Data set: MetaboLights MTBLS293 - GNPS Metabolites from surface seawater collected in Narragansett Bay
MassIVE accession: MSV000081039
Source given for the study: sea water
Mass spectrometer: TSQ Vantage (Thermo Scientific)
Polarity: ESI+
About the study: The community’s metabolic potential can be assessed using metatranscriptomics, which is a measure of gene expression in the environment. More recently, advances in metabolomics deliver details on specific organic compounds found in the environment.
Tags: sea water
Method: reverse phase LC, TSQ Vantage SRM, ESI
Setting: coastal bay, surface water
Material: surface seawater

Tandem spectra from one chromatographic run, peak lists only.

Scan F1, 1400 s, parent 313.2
mz,intensity
119.1,3
145.1,6
167.1,4
185.2,3
187.0,3
193.3,2
199.1,8
208.2,2
215.2,2
225.2,4
231.0,6
232.2,20
235.3,3
253.2,3
255.0,3
257.4,2
261.1,7
267.1,11
269.3,2
271.1,6
271.9,2
276.9,2
280.8,4
281.3,5
285.2,2
295.1,23
296.3,8
313.2,100

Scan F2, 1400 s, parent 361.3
mz,intensity
136.0,11
139.9,16
160.1,11
164.4,25
183.9,8
224.2,14
236.0,33
245.2,11
246.2,33
247.0,10
249.2,25
254.1,12
278.3,15
279.3,34
291.2,15
293.2,12
303.3,30
305.1,13
312.1,19
318.7,21
320.0,56
328.5,19
332.1,22
338.1,8
343.2,100
344.0,94
347.3,12
361.3,99

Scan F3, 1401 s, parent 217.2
mz,intensity
69.0,8
72.8,3
80.9,2
118.9,10
121.0,5
126.9,3
129.1,8
132.8,9
135.2,17
144.0,5
144.9,10
147.1,64
149.1,7
155.8,2
156.8,20
159.3,4
161.4,3
174.8,33
175.3,16
176.0,47
184.2,5
185.0,17
189.3,15
190.1,5
196.1,14
199.1,86
199.9,15
217.0,100

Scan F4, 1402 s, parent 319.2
mz,intensity
94.9,3
145.0,5
147.3,6
149.1,8
151.2,3
161.0,2
170.0,3
191.1,8
193.3,3
198.2,3
225.1,3
231.1,2
233.0,6
243.2,4
253.2,3
255.3,23
257.4,2
269.3,7
273.2,100
283.3,2
287.1,4
289.4,7
291.0,5
301.2,39
305.4,5
310.2,8
319.2,15

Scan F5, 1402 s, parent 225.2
mz,intensity
69.2,7
81.1,9
96.8,7
100.0,80
105.0,11
133.1,26
135.2,7
137.1,6
141.1,7
147.0,7
148.8,12
149.3,15
151.0,8
165.1,22
166.1,15
169.0,7
179.2,49
183.0,15
183.9,68
185.0,7
189.0,25
197.2,14
207.1,100
209.4,10
210.2,10
212.9,13
215.7,15
225.0,27

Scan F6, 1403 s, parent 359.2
mz,intensity
132.2,2
171.1,2
200.5,2
203.4,2
210.0,4
211.0,2
212.9,1
217.3,2
251.2,3
260.1,2
276.2,1
277.3,1
278.3,4
286.2,2
289.0,2
296.0,2
298.9,3
312.3,1
313.4,2
314.1,1
317.3,3
318.1,11
320.9,2
323.0,3
340.4,3
341.2,22
343.4,1
359.2,100

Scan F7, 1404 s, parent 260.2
mz,intensity
162.9,3
201.0,3
204.2,100
206.4,2
215.3,4
219.2,10
232.2,9
233.0,3
239.3,11
242.2,10
257.2,5
260.1,21

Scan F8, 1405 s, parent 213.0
mz,intensity
88.1,10
91.1,5
94.0,27
94.9,5
101.0,5
107.1,10
119.0,74
120.0,8
125.0,8
143.1,10
151.0,10
152.2,9
152.9,5
157.1,13
166.7,49
169.0,8
170.1,56
171.0,14
172.0,14
177.2,13
179.0,5
181.1,5
185.0,43
194.1,12
195.1,100
199.1,7
201.3,15
213.1,49

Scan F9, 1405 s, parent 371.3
mz,intensity
111.1,11
129.0,44
147.1,28
165.1,7
187.9,14
220.2,22
221.2,7
233.1,8
241.1,24
252.1,8
259.1,100
266.2,9
267.1,6
270.8,7
290.3,9
311.5,13
329.1,20
329.8,10
333.2,21
335.2,8
336.4,13
340.8,6
352.6,30
353.3,32
354.0,13
354.5,11
356.2,17
371.3,41

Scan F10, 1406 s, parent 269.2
mz,intensity
95.2,3
97.1,3
107.0,40
109.0,17
119.1,3
121.2,5
123.2,8
135.3,12
149.1,6
155.1,25
163.1,5
177.2,4
195.1,4
200.1,4
209.3,3
210.9,4
211.5,4
219.4,8
223.1,4
225.8,5
226.5,6
227.4,3
233.0,8
240.1,4
241.1,11
251.1,100
252.2,8
269.0,30

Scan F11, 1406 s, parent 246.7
mz,intensity
95.0,9
121.0,9
143.0,5
145.2,13
145.7,6
147.2,12
155.1,11
161.2,4
164.1,46
165.0,6
173.2,11
187.1,20
188.1,16
195.1,7
201.3,8
202.0,6
203.2,6
205.0,25
206.2,21
213.0,5
214.3,10
219.2,19
228.1,35
229.2,100
230.0,19
231.9,7
237.2,21
246.4,18

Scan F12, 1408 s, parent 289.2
mz,intensity
108.8,9
121.1,7
144.8,35
145.4,21
147.1,11
186.1,6
194.4,5
203.2,7
207.2,15
214.0,7
216.1,11
219.0,12
220.9,100
221.8,12
226.3,9
229.2,13
231.2,25
233.1,22
243.2,9
246.9,10
247.7,13
249.0,24
268.8,28
271.1,80
272.3,7
274.3,6
275.3,8
289.2,42

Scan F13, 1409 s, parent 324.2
mz,intensity
213.0,2
268.0,22
269.2,100
307.1,3
324.4,3

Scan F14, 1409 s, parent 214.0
mz,intensity
84.7,6
88.1,13
91.0,13
95.1,6
95.9,9
97.1,11
100.0,5
116.0,8
118.8,4
120.0,9
120.9,15
130.2,28
131.0,8
137.1,6
155.0,5
158.0,22
167.1,31
167.8,7
171.0,23
172.0,28
173.0,92
179.4,6
185.1,20
195.1,69
196.2,23
197.0,10
201.5,7
214.2,100

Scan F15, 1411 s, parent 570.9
mz,intensity
287.6,2
313.4,3
316.8,26
318.0,22
318.9,100
354.2,3
359.7,4
387.2,3
405.4,2
466.4,3
504.1,3
555.0,12
555.5,3

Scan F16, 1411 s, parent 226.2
mz,intensity
81.0,2
94.9,7
97.0,3
100.0,2
101.1,2
109.1,6
111.0,4
114.1,3
120.9,3
123.1,4
125.0,2
128.1,8
135.1,11
139.1,2
142.1,3
149.0,3
156.2,3
170.1,5
184.1,6
184.8,8
191.1,100
209.1,88
226.1,28

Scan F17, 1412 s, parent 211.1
mz,intensity
136.9,14
151.3,2
155.0,100
165.0,4
168.9,2
178.0,3
193.1,71
211.1,7

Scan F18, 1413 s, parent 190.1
mz,intensity
97.0,12
98.2,6
109.8,4
119.1,19
130.3,9
149.0,100
161.0,16
163.3,16
169.0,42
169.7,16
172.0,18
173.1,19
178.0,16
190.0,40

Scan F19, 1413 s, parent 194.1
mz,intensity
58.0,31
60.1,5
88.0,4
98.1,2
99.9,2
106.9,3
117.6,2
121.1,5
125.9,4
134.1,2
135.0,100
137.0,4
138.2,8
152.0,7
152.8,92
166.0,62
170.8,6
173.6,34
176.2,17
177.0,13
179.2,14
182.2,14
185.4,5
194.1,60

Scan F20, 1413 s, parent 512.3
mz,intensity
238.0,12
249.4,7
269.1,5
319.1,31
324.2,13
326.9,12
340.1,21
340.7,7
345.9,12
365.2,9
402.4,14
414.0,18
425.1,7
429.3,17
430.5,100
453.3,26
494.4,10

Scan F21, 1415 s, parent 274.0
mz,intensity
107.0,2
125.2,3
135.2,3
146.9,3
149.1,2
167.9,100
186.2,3
193.0,2
196.0,7
203.0,2
215.1,4
217.1,4
218.1,4
228.5,4
229.1,10
231.2,6
232.1,5
239.3,3
242.3,3
245.1,4
246.3,2
253.1,3
255.2,5
256.1,10
258.3,4
274.3,21

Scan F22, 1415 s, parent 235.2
mz,intensity
129.0,5
153.0,5
157.0,4
167.1,2
179.1,100
184.9,3
189.1,6
193.2,9
193.9,11
207.1,2
210.2,5
214.7,2
217.1,18
218.0,10
235.1,13

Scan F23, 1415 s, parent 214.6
mz,intensity
82.1,6
97.0,10
109.0,11
110.9,7
119.0,6
129.1,7
129.9,38
131.2,16
135.1,13
143.9,10
145.1,25
157.3,8
157.9,18
159.1,16
168.2,11
169.9,6
172.2,38
173.0,100
173.7,22
174.3,14
182.3,8
183.1,10
187.0,10
193.6,14
195.2,6
196.1,26
197.1,37
205.0,7

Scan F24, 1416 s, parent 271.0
mz,intensity
108.9,3
137.1,2
166.0,5
188.1,3
225.3,3
225.8,100
252.2,4
253.2,11
271.3,6

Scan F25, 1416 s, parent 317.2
mz,intensity
118.1,4
136.0,3
144.3,3
163.4,11
164.3,4
169.0,3
173.1,9
174.1,10
177.4,3
178.2,6
182.1,3
192.2,3
193.1,3
194.1,9
213.3,14
224.1,5
231.3,8
232.3,4
252.6,4
254.1,24
256.2,6
264.2,10
266.1,2
272.2,26
282.1,34
290.3,12
300.2,100
301.3,7

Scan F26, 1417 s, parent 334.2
mz,intensity
116.9,9
136.9,5
155.0,10
159.0,6
163.2,6
171.3,6
173.1,20
187.2,8
189.2,9
198.2,8
221.9,8
225.1,6
226.3,9
227.9,7
233.1,5
253.2,23
263.1,19
275.3,6
281.5,9
292.2,7
296.3,5
298.1,7
299.1,62
306.1,9
307.9,9
316.1,13
317.1,100
334.3,63

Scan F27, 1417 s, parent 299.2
mz,intensity
130.9,6
135.0,5
146.9,4
159.1,5
171.4,3
173.1,7
175.1,4
183.1,8
184.9,4
187.2,6
193.2,3
195.1,4
215.0,10
224.9,6
233.2,5
237.4,6
239.1,12
253.2,100
255.3,5
257.1,7
257.8,7
263.2,40
266.2,5
271.2,6
281.2,99
285.2,4
292.6,10
299.2,10

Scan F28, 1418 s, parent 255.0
mz,intensity
87.9,100
95.0,5
100.1,5
107.1,5
122.9,3
130.0,41
149.1,4
159.9,3
170.9,5
172.3,4
173.2,7
180.2,3
184.0,4
196.9,5
198.3,5
199.1,5
212.2,3
213.1,10
214.2,5
219.0,6
226.2,6
227.2,6
234.0,5
234.6,3
236.4,4
237.1,15
239.9,5
255.3,6

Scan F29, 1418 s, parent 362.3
mz,intensity
164.9,4
171.1,13
215.1,9
227.0,11
245.1,8
245.9,4
257.2,6
265.2,6
274.8,12
280.4,8
290.1,8
291.4,15
293.2,8
298.1,10
303.5,5
304.1,19
313.1,26
320.7,34
321.2,23
327.0,9
332.2,16
339.9,13
343.6,13
344.1,21
345.2,21
347.0,19
348.1,8
362.3,100

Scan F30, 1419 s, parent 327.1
mz,intensity
125.0,2
142.8,2
152.1,2
153.1,6
175.2,2
211.1,2
215.0,18
215.8,3
225.1,2
227.2,2
228.2,5
229.2,5
230.2,2
233.0,18
234.1,3
251.1,3
266.9,2
268.3,2
269.0,2
270.2,10
277.3,3
281.2,4
285.8,3
290.2,2
291.2,6
292.1,2
309.2,18
327.1,100
